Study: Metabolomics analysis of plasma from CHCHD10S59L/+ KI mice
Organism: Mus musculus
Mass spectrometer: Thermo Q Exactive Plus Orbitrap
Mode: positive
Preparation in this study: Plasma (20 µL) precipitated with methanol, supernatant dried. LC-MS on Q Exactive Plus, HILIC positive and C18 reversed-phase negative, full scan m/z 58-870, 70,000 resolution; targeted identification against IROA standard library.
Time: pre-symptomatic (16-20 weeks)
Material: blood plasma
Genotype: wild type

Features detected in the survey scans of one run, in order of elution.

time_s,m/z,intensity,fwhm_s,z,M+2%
17,130.159,4.8e5,26,-,-
17,112.076,6.0e5,41,-,-
25,83.061,1.7e6,66,-,-
34,139.123,1.2e6,16,1,-
42,130.160,4.8e5,18,-,-
53,130.160,4.8e5,5,-,-
61,323.128,5.2e5,2,1,-
61,255.066,1.6e6,3,1,-
64,133.053,6.8e5,2,-,-
64,335.023,5.5e5,3,1,-
64,136.040,5.1e5,3,-,-
66,724.626,7.9e5,3,1,-
66,711.578,4.9e5,3,-,-
66,259.206,4.7e5,4,-,-
67,737.595,2.4e6,3,-,-
67,688.577,9.2e5,3,1,-
67,710.575,6.2e5,4,-,-
67,301.217,3.0e6,4,1,-
67,693.548,1.9e6,3,1,-
67,279.196,1.6e6,3,1,-
67,679.568,1.4e6,4,1,22
67,740.549,1.1e6,3,1,-
67,713.595,6.4e5,4,-,-
67,241.196,5.2e5,7,-,-
67,217.159,5.0e5,6,-,-
67,161.133,3.0e6,6,-,-
67,677.553,2.2e6,3,1,-
67,722.612,1.6e6,3,1,-
67,189.164,8.8e5,5,-,-
67,257.227,8.6e5,5,-,-
67,219.211,6.7e5,5,-,-
67,762.605,4.9e5,3,1,-
67,687.574,1.5e6,4,-,-
67,145.102,1.4e6,9,-,-
67,243.211,1.3e6,5,-,-
67,701.553,1.3e6,4,1,-
67,299.201,1.0e6,7,1,-
67,385.338,9.3e5,4,-,-
67,760.591,6.6e5,3,-,-
67,259.243,6.2e5,4,-,-
67,201.164,5.7e5,6,-,-
67,287.274,5.3e5,5,-,-
68,768.581,3.5e6,4,1,-
68,719.564,3.3e6,3,1,22
68,315.196,2.9e6,4,1,-
68,663.456,2.8e6,3,1,12
68,784.576,1.3e6,3,1,-
68,712.592,1.3e6,4,-,-
68,632.397,1.2e6,3,1,-
68,261.186,1.1e6,4,-,-
68,205.123,9.5e5,4,-,-
68,717.548,9.0e5,4,1,-
68,750.569,8.0e5,4,1,-
68,215.180,7.1e5,6,-,-
68,695.561,6.4e5,3,-,-
68,177.091,6.2e5,6,-,-
68,661.558,5.8e5,4,-,-
68,685.558,5.8e5,4,-,-
68,704.572,5.6e5,4,-,-
68,195.102,4.8e5,5,-,-
68,347.186,1.7e6,4,1,-
68,869.377,1.5e6,3,-,-
68,733.543,1.5e6,3,1,-
68,615.370,1.4e6,3,1,-
68,714.606,1.1e6,3,1,-
68,735.556,9.1e5,3,1,-
68,638.339,6.4e5,2,-,-
68,297.186,6.0e5,3,-,-
68,233.227,5.8e5,6,-,-
68,766.566,5.7e5,4,1,-
68,229.196,5.6e5,5,-,-
68,743.564,5.5e5,3,-,-
68,576.468,5.2e5,3,1,-
68,782.560,5.0e5,2,-,-
68,187.149,4.6e5,7,-,-
68,752.585,2.4e6,4,1,-
68,778.601,1.3e6,3,1,27
68,786.591,9.5e5,4,1,-
68,203.180,9.1e5,5,1,-
68,621.313,9.1e5,3,1,-
68,357.207,9.0e5,10,1,-
68,792.580,6.7e5,4,1,-
68,329.176,6.4e5,4,-,-
68,749.537,5.2e5,4,-,-
68,715.533,5.1e5,4,-,-
68,682.366,1.9e6,3,1,-
68,331.191,1.6e6,5,-,-
68,770.595,1.6e6,4,1,18
68,334.210,1.5e6,4,-,-
68,365.197,1.4e6,4,1,-
68,445.369,1.4e6,5,1,-
68,703.568,1.2e6,4,-,-
68,375.218,9.8e5,4,-,-
68,372.363,4.8e5,5,-,-
68,217.196,4.6e5,5,-,-
69,349.202,2.6e6,5,1,-
69,527.338,2.5e6,3,1,-
69,165.091,1.2e6,6,-,-
69,391.285,8.7e5,5,-,-
69,472.335,8.2e5,2,-,-
69,363.182,5.7e5,5,-,-
69,389.197,5.1e5,4,-,-
69,183.102,4.8e5,3,-,-
69,353.233,9.2e5,5,1,-
69,128.063,7.8e5,7,-,-
69,141.070,5.8e5,6,-,-
69,459.342,4.7e5,2,-,-
69,419.317,1.1e6,3,1,-
69,544.365,9.1e5,2,1,-
69,380.338,6.5e5,3,-,-
69,313.181,4.9e5,5,-,-
69,614.481,4.8e5,3,-,-
69,657.343,4.7e5,2,-,-
69,385.348,1.5e6,6,1,-
69,431.180,1.5e6,3,1,-
69,367.213,1.3e6,5,1,-
69,484.307,9.8e5,3,-,-
69,530.314,7.5e5,3,-,-
69,513.286,6.7e5,3,-,-
69,507.273,6.3e5,4,-,-
69,460.296,5.9e5,2,-,-
69,461.400,5.4e5,2,-,-
69,233.118,5.3e5,5,-,-
69,365.321,4.9e5,5,-,-
69,363.312,4.8e5,2,-,-
70,172.116,1.0e6,3,-,-
70,176.107,9.1e5,3,-,-
70,435.396,4.7e5,3,-,-
70,249.113,7.6e5,5,-,-
70,223.170,7.1e5,3,-,-
70,326.233,7.0e5,5,-,-
70,383.234,5.8e5,2,-,-
71,335.186,2.6e6,4,1,-
71,127.076,1.6e6,3,-,-
71,516.334,1.5e6,3,1,-
71,115.055,1.3e6,8,-,-
71,169.086,1.0e6,4,-,-
71,424.365,8.8e5,3,-,-
71,333.171,7.3e5,3,-,-
71,247.134,6.1e5,3,-,-
71,574.449,6.0e5,3,-,-
71,221.154,5.6e5,6,-,-
71,187.112,5.4e5,7,-,-
71,452.396,4.7e5,3,-,-
71,303.233,3.2e6,3,1,-
71,467.281,2.9e6,3,1,-
71,483.276,2.5e6,5,1,-
71,235.133,1.5e6,2,-,-
71,638.517,1.3e6,2,1,-
71,221.118,1.2e6,3,-,-
71,234.149,5.6e5,2,-,-
71,384.239,5.2e5,3,-,-
71,252.160,2.8e6,2,-,-
71,319.191,2.5e6,4,1,-
71,297.243,1.9e6,3,1,-
71,129.070,9.6e5,8,-,-
71,399.327,9.4e5,3,1,-
71,478.464,9.0e5,2,-,-
71,235.170,8.5e5,9,-,-
71,543.345,8.4e5,3,-,-
71,143.086,7.1e5,6,-,-
71,289.217,6.6e5,3,-,-
71,321.243,6.2e5,3,-,-
71,296.231,2.6e6,3,-,-
71,325.238,2.2e6,2,1,39
71,307.227,2.1e6,2,-,-
71,256.155,2.1e6,2,-,-
71,238.144,1.7e6,2,1,-
71,217.123,1.6e6,3,1,-
71,328.249,1.5e6,2,-,-
71,343.228,9.1e5,3,-,-
71,280.236,8.7e5,3,-,-
71,203.107,7.5e5,4,-,-
71,251.201,7.1e5,3,-,-
71,652.495,6.5e5,2,-,-
71,379.249,6.3e5,5,-,-
71,261.222,5.9e5,2,-,-
71,161.096,5.8e5,10,-,-
71,187.097,5.8e5,3,-,-
71,354.265,5.8e5,2,-,-
71,297.059,5.5e5,2,-,-
71,325.217,5.0e5,3,-,-
71,85.029,4.6e5,4,-,-
72,340.358,2.5e6,2,1,-
72,116.053,2.1e6,2,-,-
72,368.390,2.0e6,2,-,-
72,518.312,1.9e6,3,1,-
72,254.212,1.7e6,3,-,-
72,256.228,1.5e6,2,-,-
72,359.223,9.4e5,4,-,-
72,206.154,8.4e5,3,-,-
72,431.384,7.0e5,2,-,-
72,129.091,6.7e5,2,-,-
72,294.207,6.6e5,2,-,-
72,516.296,6.5e5,2,-,-
72,394.406,5.9e5,1,-,-
72,326.342,5.8e5,3,-,-
72,213.149,5.2e5,3,-,-
72,438.396,5.0e5,2,-,-
72,408.239,4.9e5,3,-,-
72,272.150,4.8e5,2,-,-
72,450.431,4.7e5,2,-,-
72,501.286,3.4e6,5,-,-
72,119.086,3.0e6,7,-,-
72,421.319,2.4e6,2,1,-
72,354.374,1.8e6,2,1,-
72,422.401,1.3e6,2,-,-
72,366.374,1.3e6,2,1,-
72,207.138,1.2e6,3,-,-
72,499.270,1.1e6,4,-,-
72,454.390,1.0e6,3,-,-
72,624.501,8.5e5,2,1,-
72,171.117,8.5e5,2,-,-
72,272.223,8.3e5,3,-,-
72,104.063,6.9e5,3,-,-
72,121.065,6.8e5,9,-,-
72,267.207,6.1e5,2,-,-
72,167.107,5.7e5,3,-,-
72,181.159,3.0e6,3,-,-
72,131.086,2.2e6,7,-,-
72,619.616,2.1e6,3,1,-
72,224.165,1.6e6,2,-,-
72,179.143,1.5e6,4,-,-
72,149.024,1.4e6,7,-,-
72,227.165,1.4e6,2,-,-
72,321.316,1.2e6,2,-,-
72,245.175,1.1e6,2,-,-
72,392.244,6.0e5,3,-,-
72,404.354,5.4e5,1,-,-
72,424.380,2.9e6,3,1,-
72,330.265,1.9e6,4,-,-
72,214.181,1.9e6,3,-,-
72,408.385,1.8e6,2,-,-
72,298.311,1.6e6,3,1,-
72,242.176,1.4e6,3,-,-
72,422.364,1.1e6,3,-,-
72,368.317,1.1e6,4,-,-
72,219.175,7.6e5,8,-,-
72,426.396,6.2e5,2,-,-
72,340.322,4.9e5,2,-,-
73,520.510,1.0e6,3,-,-
73,227.212,5.8e5,2,-,-
73,406.369,1.9e6,4,-,-
73,369.184,1.1e6,3,-,-
73,71.086,1.0e6,2,-,-
73,82.074,6.2e5,3,-,-
73,83.086,3.1e6,2,-,-
73,72.045,1.6e6,2,-,-
73,715.586,1.4e6,2,-,-
73,99.081,8.7e5,4,-,-
73,180.175,8.1e5,2,-,-
73,325.322,8.0e5,3,-,-
73,174.141,7.0e5,1,-,-
74,192.139,2.2e6,3,-,-
74,97.065,2.2e6,4,-,-
74,110.097,1.0e6,3,-,-
74,151.076,1.0e6,3,-,-
74,240.097,9.5e5,2,-,-
74,380.354,9.0e5,3,-,-
74,356.317,8.1e5,2,-,-
74,211.133,7.0e5,9,-,-
74,179.107,6.6e5,3,-,-
74,195.175,5.8e5,3,-,-
74,251.128,4.8e5,8,-,-
74,115.055,2.9e6,2,-,-
74,124.113,2.7e6,4,-,-
74,336.327,2.6e6,5,-,-
74,240.233,2.6e6,3,-,-
74,238.100,2.4e6,3,-,-
74,128.107,2.3e6,3,-,-
74,85.066,1.9e6,3,-,-
74,83.050,1.6e6,3,-,-
74,86.061,1.5e6,4,-,-
74,95.050,1.4e6,2,-,-
74,337.330,1.2e6,2,-,-
74,368.353,1.2e6,3,-,-
74,366.338,9.9e5,2,-,-
74,180.139,9.7e5,5,-,-
74,205.196,9.5e5,1,-,-
74,283.158,8.1e5,2,-,-
74,452.375,7.0e5,3,-,-
74,335.295,6.7e5,2,-,-
74,348.255,5.7e5,2,-,-
74,282.898,4.9e5,2,-,-
74,184.170,3.0e6,4,-,-
74,69.071,2.7e6,5,-,-
74,160.134,2.6e6,5,-,-
74,354.338,2.4e6,3,-,-
74,432.239,2.1e6,3,-,-
74,72.045,1.9e6,2,-,-
74,352.248,1.6e6,2,-,-
74,59.037,1.5e6,4,-,-
74,370.333,1.5e6,4,-,-
74,237.149,1.4e6,3,-,-
74,657.507,1.4e6,2,-,-
74,438.359,1.3e6,2,-,-
74,80.050,1.3e6,3,-,-
74,159.117,1.1e6,16,-,-
74,351.254,1.1e6,4,-,-
74,353.270,8.3e5,3,-,-
74,398.243,7.5e5,3,-,-
74,361.307,7.0e5,1,-,-
74,141.091,2.7e6,3,-,-
74,195.138,2.4e6,3,-,-
74,716.451,1.9e6,1,-,-
74,141.128,1.8e6,5,-,-
74,181.123,1.5e6,3,-,-
74,143.107,1.5e6,4,-,-
74,270.280,1.4e6,3,-,-
74,328.286,1.2e6,4,-,-
74,255.160,1.2e6,3,-,-
74,225.149,1.2e6,2,-,-
74,308.296,1.2e6,4,-,-
74,511.521,1.2e6,1,-,-
74,211.145,1.1e6,3,-,-
74,487.310,1.1e6,1,-,-
74,177.164,1.1e6,7,-,-
74,65.039,1.0e6,3,-,-
74,432.193,9.6e5,2,-,-
74,373.202,9.1e5,7,-,-
74,132.081,8.7e5,3,-,-
74,186.113,7.6e5,3,-,-
74,168.102,7.5e5,5,-,-
75,123.081,2.1e6,13,-,-
75,609.521,1.8e6,3,-,-
75,211.157,1.5e6,2,-,-
75,367.249,1.1e6,3,-,-
75,366.301,1.1e6,3,-,-
75,224.202,1.1e6,6,-,-
75,585.522,1.0e6,1,-,-
75,151.149,1.0e6,7,-,-
75,199.133,9.6e5,3,-,-
75,100.113,8.3e5,3,-,-
75,149.133,3.4e6,7,-,-
75,299.260,2.7e6,3,1,-
75,350.328,2.5e6,3,-,-
75,137.133,1.9e6,5,-,-
75,71.050,1.8e6,3,-,-
75,100.076,1.7e6,4,-,-
75,167.144,1.5e6,3,-,-
75,312.290,1.3e6,2,-,-
75,350.306,9.2e5,5,-,-
75,309.207,9.0e5,7,-,-
75,113.060,8.5e5,3,-,-
75,69.069,8.4e5,5,-,-
75,59.036,8.0e5,3,-,-
75,179.180,7.9e5,6,-,-
75,136.121,7.7e5,4,-,-
75,151.097,7.1e5,3,-,-
75,333.301,3.4e6,3,-,-
75,326.306,2.8e6,3,-,-
75,139.112,2.4e6,7,-,-
75,682.446,1.6e6,1,-,-
75,431.317,1.0e6,3,-,-
75,96.090,9.9e5,4,-,-
75,354.313,7.0e5,2,-,-
75,433.243,6.6e5,2,-,-
75,253.253,2.0e6,3,-,-
75,208.134,1.6e6,3,-,-
75,319.285,1.1e6,3,-,-
75,165.164,1.1e6,7,-,-
75,322.275,1.0e6,5,-,-
75,133.065,8.6e5,4,-,-
75,340.286,7.5e5,4,-,-
76,183.138,3.3e6,4,-,-
76,414.323,2.3e6,3,-,-
76,235.091,2.1e6,3,-,-
76,310.275,1.9e6,3,-,-
76,459.279,1.4e6,2,-,-
76,300.254,1.1e6,2,-,-
76,606.358,1.0e6,2,-,-
76,111.117,8.7e5,2,-,-
76,397.296,6.1e5,2,-,-
76,328.322,5.6e5,2,-,-
76,591.511,1.7e6,2,-,-
76,71.086,1.1e6,3,-,-
76,238.217,9.5e5,3,-,-
76,266.249,8.6e5,5,-,-
76,306.244,7.5e5,4,-,-
76,264.234,6.9e5,3,-,-
76,249.106,3.3e6,2,-,-
76,207.058,2.6e6,3,1,40
76,265.217,1.5e6,3,-,-
76,320.257,1.5e6,4,-,-
76,572.353,1.3e6,2,-,-
76,607.506,1.2e6,3,-,-
76,247.207,9.7e5,5,-,-
76,295.131,8.2e5,2,-,-
76,375.156,6.9e5,3,-,-
76,149.100,6.5e5,1,-,-
76,314.261,6.5e5,2,-,-
76,243.211,3.0e6,3,1,-
76,322.159,2.0e6,2,-,-
76,266.095,1.7e6,2,-,-
76,234.230,1.5e6,3,-,-
76,574.369,1.2e6,2,-,-
76,338.270,1.2e6,3,-,-
76,219.211,9.4e5,3,-,-
76,224.084,8.9e5,4,-,-
76,512.417,8.4e5,1,-,-
